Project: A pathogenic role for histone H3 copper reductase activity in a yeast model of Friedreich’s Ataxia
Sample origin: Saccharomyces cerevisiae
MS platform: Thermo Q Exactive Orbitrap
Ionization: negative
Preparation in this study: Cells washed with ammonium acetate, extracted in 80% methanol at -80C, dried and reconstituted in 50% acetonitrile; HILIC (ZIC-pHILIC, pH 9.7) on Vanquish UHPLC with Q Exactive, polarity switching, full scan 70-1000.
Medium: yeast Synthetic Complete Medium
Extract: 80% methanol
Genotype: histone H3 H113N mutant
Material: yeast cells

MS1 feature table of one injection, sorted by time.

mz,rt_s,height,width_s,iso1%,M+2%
258.1094,374,3.0e5,17,-,-
276.1201,374,2.9e5,14,-,-
99.0075,374,2.5e5,20,-,-
312.1311,374,1.9e5,14,-,-
544.1879,374,1.9e5,23,-,-
429.1983,374,1.2e5,25,-,-
403.1831,374,1.1e5,23,-,-
205.0612,377,1.6e6,11,-,-
202.0826,377,1.4e6,17,-,-
163.0391,377,1.4e6,9,7,-
208.0607,377,1.2e6,9,-,-
391.1545,377,1.2e6,12,-,-
181.0627,377,1.1e6,9,-,-
362.1437,377,1.0e6,8,-,-
188.0343,377,9.7e5,9,-,-
295.0425,377,8.7e5,11,-,-
272.1253,377,8.3e5,23,-,-
226.0715,377,6.8e5,11,-,-
131.0450,377,6.8e5,17,-,-
302.1356,377,5.8e5,20,-,-
170.9959,377,5.2e5,21,-,-
289.1041,377,5.1e5,11,-,-
160.0391,377,4.7e5,14,-,-
144.0444,377,3.7e5,11,-,-
202.0477,377,3.0e5,12,-,-
72.0075,377,2.6e5,11,-,-
146.0234,377,2.1e5,23,-,-
312.0939,377,2.1e5,23,-,-
438.1007,377,2.0e5,20,-,-
415.1090,377,1.9e5,20,-,-
275.1246,377,1.8e5,17,-,-
306.1304,377,1.5e5,11,-,-
244.0934,377,1.2e5,23,-,-
247.1194,377,1.0e5,59,-,-
180.0936,380,1.6e6,12,-,-
360.1301,380,8.6e5,9,-,-
191.0188,380,8.4e5,20,-,-
242.1144,380,8.4e5,17,-,-
477.1722,380,7.4e5,12,-,-
161.0558,380,5.5e5,12,-,-
372.2250,380,5.0e5,14,-,-
264.0183,380,4.3e5,9,-,-
140.0705,380,3.4e5,21,-,-
108.0442,380,2.5e5,12,-,-
283.0298,380,1.8e5,12,-,-
318.0286,380,1.2e5,17,-,-
154.0863,380,7.3e4,24,-,-
237.0612,383,1.1e6,12,-,-
459.1831,383,8.0e5,15,-,-
142.0134,383,6.3e5,12,-,-
341.1087,383,5.7e5,18,-,-
206.0121,383,3.1e5,15,-,-
254.0669,383,2.3e5,18,-,-
244.1300,383,2.1e5,12,-,-
429.1719,383,2.1e5,12,-,-
289.0865,383,2.0e5,12,-,-
456.2462,383,1.6e5,18,-,-
388.1182,383,1.3e5,18,-,-
275.1358,383,1.2e5,18,-,-
413.1789,383,1.2e5,12,-,-
78.0336,383,8.2e4,12,-,-
378.1338,386,1.2e6,18,17,-
367.1050,386,8.6e5,12,-,-
348.0869,386,6.3e5,15,-,-
291.0657,386,5.8e5,15,-,-
220.0820,386,4.3e5,12,-,-
308.0986,386,2.8e5,12,-,-
366.1088,386,2.1e5,12,-,-
382.1353,386,1.0e5,18,-,-
321.1123,389,1.6e6,15,13,-
290.0881,389,1.5e6,15,13,-
418.1387,389,9.7e5,12,-,-
190.0713,389,6.3e5,12,-,-
389.1301,389,5.6e5,9,-,-
344.1017,389,5.0e5,15,-,-
162.0399,389,4.2e5,15,-,-
71.0125,389,4.0e5,33,-,-
457.2037,389,2.9e5,12,-,-
397.1156,389,2.8e5,12,-,-
345.2139,389,2.5e5,24,-,-
174.9955,389,2.3e5,15,-,-
316.0966,389,1.3e5,9,-,-
331.1774,389,7.3e4,12,-,-
129.0909,389,5.3e4,15,-,-
143.0703,389,4.7e4,12,-,-
355.1146,392,1.4e6,18,18,-
115.0387,392,1.2e6,9,-,-
247.0933,392,1.1e6,15,-,-
317.1086,392,7.3e5,30,-,-
173.0925,392,4.9e5,21,-,-
498.2666,392,2.8e5,18,-,-
346.1173,392,2.4e5,24,-,-
135.0470,392,1.9e5,12,-,-
100.9844,392,1.8e5,44,-,-
85.0031,392,7.6e4,36,-,-
152.0708,392,6.1e4,12,-,-
174.9993,395,1.6e6,12,-,-
175.0666,395,1.5e6,12,-,-
175.0281,395,1.3e6,12,-,-
296.0985,395,9.3e5,24,12,-
373.2090,395,8.9e5,21,18,-
374.1313,395,7.9e5,15,14,-
175.0385,395,7.1e5,15,-,-
175.1201,395,6.7e5,21,-,-
325.0944,395,5.6e5,12,-,-
175.0473,395,5.2e5,15,-,-
429.1608,395,4.7e5,12,-,-
353.2192,395,3.3e5,15,-,-
324.0983,395,1.4e5,12,-,-
285.1204,395,1.4e5,15,-,-
201.1237,395,1.1e5,21,-,-
90.0265,395,5.3e4,18,-,-
113.0595,398,1.1e6,15,5,-
157.0496,398,6.6e5,18,-,-
131.0702,398,5.6e5,15,-,-
364.1296,398,4.9e5,12,-,-
355.1246,398,3.0e5,15,-,-
85.0644,398,2.6e5,12,-,-
117.0353,398,1.3e5,39,-,-
374.2446,398,1.2e5,45,-,-
401.2149,398,1.1e5,21,-,-
385.1726,398,1.1e5,15,-,-
341.1198,398,1.1e5,30,-,-
381.2256,398,9.3e4,12,-,-
408.1621,398,6.3e4,15,-,-
307.1233,401,1.6e6,39,14,-
255.2328,401,1.2e6,385,19,-
175.0915,401,9.7e5,12,-,-
283.2641,401,6.4e5,246,-,-
296.0442,401,2.4e5,15,-,-
168.0492,401,1.4e5,41,-,-
415.1453,401,8.2e4,15,-,-
125.0345,401,6.9e4,30,-,-
426.2458,404,6.2e5,15,-,-
261.1091,404,6.1e5,12,-,-
204.0294,404,6.0e5,18,-,-
277.1038,404,5.8e5,15,-,-
112.0392,404,5.2e5,18,-,-
327.1406,404,5.0e5,15,-,-
189.0396,404,4.7e5,12,-,-
316.1510,404,4.4e5,18,-,-
387.1620,404,4.0e5,15,-,-
396.1158,404,3.8e5,12,-,-
501.1308,404,3.5e5,15,-,-
289.1040,404,3.1e5,15,-,-
173.0812,404,2.6e5,12,-,-
253.0862,404,2.1e5,26,-,-
373.1726,404,2.1e5,41,-,-
400.1295,404,1.8e5,38,-,-
285.0455,404,7.9e4,15,-,-
244.0671,407,1.5e6,18,-,-
369.1302,407,1.3e6,15,-,-
342.0762,407,1.2e6,15,11,-
356.1561,407,1.0e6,15,-,-
494.1875,407,9.8e5,12,24,-
362.1461,407,9.1e5,15,-,-
414.1728,407,7.5e5,15,17,-
402.1614,407,7.5e5,12,-,-
184.0608,407,6.7e5,21,-,-
231.0441,407,6.4e5,12,-,-
211.0005,407,6.3e5,12,-,-
384.1508,407,5.7e5,15,-,-
166.0609,407,5.2e5,24,-,-
369.1877,407,5.2e5,18,-,-
381.1207,407,4.8e5,15,-,-
361.1351,407,4.6e5,24,-,-
220.0820,407,3.9e5,15,-,-
332.1461,407,3.8e5,35,-,-
122.0711,407,3.5e5,26,-,-
173.0449,407,3.5e5,18,-,-
262.1045,407,2.9e5,15,-,-
258.1092,407,2.7e5,21,-,-
405.1516,407,2.5e5,12,-,-
413.1230,407,2.3e5,12,-,-
101.0596,407,2.3e5,114,-,-
141.0294,407,2.2e5,21,-,-
351.1773,407,2.0e5,15,-,-
369.1501,407,1.8e5,18,-,-
130.0134,407,1.8e5,18,-,-
390.1070,407,1.8e5,18,-,-
427.1404,407,1.7e5,15,-,-
328.1514,407,1.6e5,15,-,-
163.0238,407,1.5e5,15,-,-
178.0714,407,1.5e5,15,-,-
131.0813,407,1.1e5,12,-,-
435.1178,407,9.6e4,29,-,-
302.0337,407,9.0e4,12,-,-
130.0384,407,7.7e4,36,-,-
348.1410,410,1.5e6,18,14,-
403.5554,410,1.5e6,15,33,-
253.0385,410,1.4e6,12,-,-
181.0792,410,1.3e6,18,-,-
131.0450,410,1.2e6,15,-,-
275.0705,410,1.1e6,12,-,-
290.0881,410,1.1e6,15,-,-
808.1187,410,9.6e5,15,-,-
181.0775,410,8.6e5,15,-,-
434.1336,410,8.1e5,12,-,-
181.0057,410,7.8e5,15,-,-
384.1622,410,7.0e5,15,-,-
